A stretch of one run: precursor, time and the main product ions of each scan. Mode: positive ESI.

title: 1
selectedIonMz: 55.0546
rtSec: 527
mz_values: [51.0233, 53.0026, 53.0389, 55.0546]
intensity_values: [2, 20, 36, 100]

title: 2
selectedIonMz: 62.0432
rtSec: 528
mz_values: [59.5213, 60.4954, 62.0433]
intensity_values: [8, 4, 100]

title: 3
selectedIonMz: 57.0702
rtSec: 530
mz_values: [53.0026]
intensity_values: [100]

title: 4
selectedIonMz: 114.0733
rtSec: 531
mz_values: [55.0545, 55.9347, 68.0497, 69.0699, 72.0809, 72.9372, 73.0468, 79.0543, 86.0712, 90.9477, 91.0574, 96.0806, 108.9583]
intensity_values: [1, 1, 2, 1, 5, 100, 11, 1, 2, 63, 50, 2, 17]

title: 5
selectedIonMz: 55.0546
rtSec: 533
mz_values: [51.0233, 53.0026, 53.0390, 55.0546]
intensity_values: [2, 18, 34, 100]

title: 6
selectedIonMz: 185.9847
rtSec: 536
mz_values: [53.0192, 64.0085, 64.0119, 68.9692, 85.0283, 99.9133, 114.0549, 126.0548, 148.0114, 158.0600]
intensity_values: [32, 33, 41, 40, 84, 36, 100, 55, 34, 57]

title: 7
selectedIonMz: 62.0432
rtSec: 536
mz_values: [57.2105, 59.5214, 62.0432]
intensity_values: [4, 14, 100]

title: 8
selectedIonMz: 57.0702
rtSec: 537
mz_values: [53.0026]
intensity_values: [100]

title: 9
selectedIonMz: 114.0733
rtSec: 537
mz_values: [55.9347, 68.0496, 72.0808, 72.9371, 73.0468, 86.0714, 90.9477, 91.0574, 108.9583]
intensity_values: [2, 1, 4, 100, 8, 1, 61, 36, 17]

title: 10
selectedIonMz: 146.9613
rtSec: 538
mz_values: [55.9347, 64.9275, 70.9421, 70.9580, 72.8755, 84.0445, 88.9684, 91.0544, 106.9789, 119.0850, 122.0196, 123.9644, 124.0149, 128.9507, 128.9710, 130.0503, 142.0257, 142.1580, 146.9613]
intensity_values: [17, 7, 2, 5, 2, 2, 18, 2, 4, 3, 2, 37, 43, 100, 3, 2, 5, 2, 87]

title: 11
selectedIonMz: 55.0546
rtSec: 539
mz_values: [51.0233, 53.0026, 53.0389, 55.0546]
intensity_values: [2, 18, 41, 100]

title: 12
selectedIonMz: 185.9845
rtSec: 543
mz_values: [78.9924, 85.0284, 114.0550, 126.0546, 137.9621, 184.0837]
intensity_values: [33, 98, 100, 61, 39, 33]

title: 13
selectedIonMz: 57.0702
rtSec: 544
mz_values: [53.0025, 55.0181]
intensity_values: [100, 22]

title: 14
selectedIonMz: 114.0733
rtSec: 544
mz_values: [55.9347, 68.0496, 72.0808, 72.9371, 73.0468, 79.0210, 86.0713, 90.9476, 91.0573, 93.0366, 108.9582]
intensity_values: [1, 1, 4, 100, 10, 1, 1, 61, 46, 1, 16]

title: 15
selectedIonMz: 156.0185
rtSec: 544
mz_values: [72.9372, 73.9375, 80.0851, 87.9948, 90.9476, 105.0733, 111.9845, 113.9635, 114.9645, 127.0932, 129.0213, 131.9740, 132.9583, 132.9760, 138.0911, 150.9687]
intensity_values: [6, 2, 1, 3, 5, 3, 2, 5, 6, 1, 100, 5, 5, 4, 3, 5]

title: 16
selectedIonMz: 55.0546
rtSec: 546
mz_values: [51.0234, 53.0026, 53.0389, 55.0546]
intensity_values: [2, 18, 38, 100]

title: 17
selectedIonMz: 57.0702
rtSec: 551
mz_values: [53.0026]
intensity_values: [100]

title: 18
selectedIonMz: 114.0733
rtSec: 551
mz_values: [55.9347, 68.0496, 69.0700, 71.0291, 72.0808, 72.9371, 73.0468, 86.0713, 90.9476, 91.0573, 108.9582]
intensity_values: [1, 1, 2, 1, 5, 100, 12, 1, 62, 48, 17]

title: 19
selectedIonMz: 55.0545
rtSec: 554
mz_values: [53.0026, 53.0389, 55.0546]
intensity_values: [20, 35, 100]

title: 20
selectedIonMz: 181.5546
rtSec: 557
mz_values: [59.8947, 92.0807, 94.0654, 95.0687, 116.9659, 116.9720, 139.9821, 140.9509, 158.0120, 176.0231]
intensity_values: [22, 25, 27, 35, 93, 98, 100, 25, 28, 65]

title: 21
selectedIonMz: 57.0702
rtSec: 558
mz_values: [53.0025]
intensity_values: [100]

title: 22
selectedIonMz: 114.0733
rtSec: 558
mz_values: [55.0546, 55.9347, 68.0496, 69.0701, 72.0808, 72.9371, 73.0468, 79.0210, 86.0714, 90.9477, 91.0574, 93.0368, 108.9583]
intensity_values: [1, 1, 1, 1, 6, 100, 15, 2, 1, 65, 58, 1, 16]

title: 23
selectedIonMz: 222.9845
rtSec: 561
mz_values: [143.1747, 169.0161, 171.0132, 171.1649, 171.9832, 175.0027, 176.9997, 177.0740, 185.0110, 186.0190, 187.0083, 188.0160, 191.2016, 204.8066, 222.9848]
intensity_values: [1, 3, 2, 2, 1, 2, 2, 1, 9, 4, 8, 4, 1, 1, 100]

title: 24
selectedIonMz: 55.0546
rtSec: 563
mz_values: [51.0232, 53.0025, 53.0390, 55.0546]
intensity_values: [1, 19, 33, 100]

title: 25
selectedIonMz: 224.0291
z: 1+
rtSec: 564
mz_values: [83.8970, 139.9821, 142.9818, 145.0522, 156.9976, 199.0440, 201.0597, 212.7951, 224.0292]
intensity_values: [3, 4, 3, 3, 6, 8, 4, 3, 100]

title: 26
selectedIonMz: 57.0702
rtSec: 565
mz_values: [53.0026]
intensity_values: [100]

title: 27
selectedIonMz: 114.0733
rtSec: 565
mz_values: [55.0546, 68.0496, 69.0699, 71.0291, 72.0808, 72.9371, 73.0468, 79.0208, 86.0712, 90.9477, 91.0573, 93.0364, 108.9582]
intensity_values: [4, 1, 2, 2, 6, 100, 15, 1, 1, 61, 61, 1, 15]

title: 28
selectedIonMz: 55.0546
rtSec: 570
mz_values: [50.0156, 51.0232, 53.0025, 53.0389, 55.0545]
intensity_values: [1, 2, 19, 39, 100]

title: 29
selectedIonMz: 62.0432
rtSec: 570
mz_values: [58.9984, 59.5211, 60.1151, 62.0433]
intensity_values: [3, 4, 4, 100]

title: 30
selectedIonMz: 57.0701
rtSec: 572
mz_values: [53.0026]
intensity_values: [100]

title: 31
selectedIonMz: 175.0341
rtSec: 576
mz_values: [62.9820, 88.0216, 119.0854, 151.9388, 175.0342]
intensity_values: [7, 8, 10, 21, 100]

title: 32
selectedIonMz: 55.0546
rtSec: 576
mz_values: [51.0232, 53.0026, 53.0389, 55.0545]
intensity_values: [1, 18, 39, 100]

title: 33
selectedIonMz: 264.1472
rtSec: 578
mz_values: [58.0654, 107.0489, 133.0647, 201.1270, 246.1850]
intensity_values: [100, 3, 2, 4, 35]

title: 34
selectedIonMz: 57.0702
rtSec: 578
mz_values: [53.0025]
intensity_values: [100]

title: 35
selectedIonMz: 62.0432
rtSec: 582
mz_values: [52.7123, 59.5213, 62.0432]
intensity_values: [4, 4, 100]

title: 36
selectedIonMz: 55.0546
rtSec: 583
mz_values: [51.0233, 53.0025, 53.0389, 55.0545]
intensity_values: [3, 19, 36, 100]

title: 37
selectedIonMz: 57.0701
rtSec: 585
mz_values: [53.0025]
intensity_values: [100]

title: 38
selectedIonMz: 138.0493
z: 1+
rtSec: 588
mz_values: [55.9347, 61.0644, 70.9580, 81.0698, 82.0733, 88.9684, 90.9474, 91.1131, 95.0852, 96.0886, 106.9790, 110.0602, 114.9711, 121.0285, 127.0088, 128.9507]
intensity_values: [100, 2, 5, 2, 3, 22, 3, 39, 2, 5, 4, 5, 6, 3, 2, 92]

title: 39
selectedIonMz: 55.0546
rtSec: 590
mz_values: [51.2668, 52.2034, 53.0025, 53.0389, 55.0545]
intensity_values: [1, 1, 18, 40, 100]

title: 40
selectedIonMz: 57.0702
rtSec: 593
mz_values: [53.0026]
intensity_values: [100]

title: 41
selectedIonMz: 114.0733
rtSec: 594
mz_values: [55.0545, 55.9347, 68.0496, 69.0701, 71.0291, 72.0808, 72.9371, 73.0468, 79.0210, 86.0598, 86.0713, 90.9477, 91.0573, 93.0366, 108.9583, 109.0680]
intensity_values: [1, 2, 1, 3, 1, 6, 100, 20, 2, 1, 2, 67, 85, 2, 19, 1]

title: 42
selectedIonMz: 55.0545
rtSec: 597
mz_values: [51.0233, 51.9614, 53.0026, 53.0389, 55.0546]
intensity_values: [2, 1, 19, 35, 100]

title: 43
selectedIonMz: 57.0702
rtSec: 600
mz_values: [53.0025]
intensity_values: [100]

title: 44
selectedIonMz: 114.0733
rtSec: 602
mz_values: [55.0546, 55.9346, 62.9897, 68.0496, 69.0699, 71.0291, 72.0808, 72.9371, 73.0468, 79.0209, 80.0343, 81.0003, 86.0712, 90.9477, 91.0573, 93.0366, 95.0157, 96.9950, 108.9583, 109.0682]
intensity_values: [2, 2, 1, 2, 1, 2, 7, 100, 25, 2, 1, 1, 2, 64, 99, 3, 1, 1, 18, 1]

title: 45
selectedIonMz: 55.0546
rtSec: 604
mz_values: [51.0233, 53.0026, 53.0389, 55.0546]
intensity_values: [2, 15, 36, 100]

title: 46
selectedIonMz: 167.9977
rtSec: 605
mz_values: [57.0025, 69.9961, 92.0815, 104.0261, 117.9597, 126.9553, 126.9715, 127.0390, 136.8949, 139.9826, 140.0798, 144.9665, 144.9822, 156.0688, 167.9977]
intensity_values: [1, 2, 3, 78, 3, 11, 2, 5, 2, 3, 2, 9, 2, 2, 100]

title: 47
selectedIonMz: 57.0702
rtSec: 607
mz_values: [53.0026]
intensity_values: [100]

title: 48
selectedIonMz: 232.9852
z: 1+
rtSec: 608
mz_values: [90.9304, 93.9101, 107.0999, 125.9357, 153.0286, 197.0322, 232.9832]
intensity_values: [5, 5, 5, 17, 100, 7, 99]

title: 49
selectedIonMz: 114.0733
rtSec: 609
mz_values: [55.9347, 61.0106, 68.0496, 71.0290, 72.0808, 72.9371, 73.0468, 75.0260, 79.0209, 81.0004, 86.0712, 90.9476, 91.0010, 91.0573, 93.0367, 108.9583, 109.0678]
intensity_values: [1, 1, 2, 3, 7, 96, 22, 1, 2, 1, 2, 58, 1, 100, 2, 16, 1]

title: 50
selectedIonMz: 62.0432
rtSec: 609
mz_values: [51.0568, 56.3874, 59.5214, 62.0433]
intensity_values: [4, 4, 13, 100]

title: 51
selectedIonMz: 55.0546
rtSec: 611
mz_values: [51.0232, 53.0025, 53.0389, 55.0545]
intensity_values: [2, 19, 38, 100]

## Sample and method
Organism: Homo sapiens
Material: plasma
Method: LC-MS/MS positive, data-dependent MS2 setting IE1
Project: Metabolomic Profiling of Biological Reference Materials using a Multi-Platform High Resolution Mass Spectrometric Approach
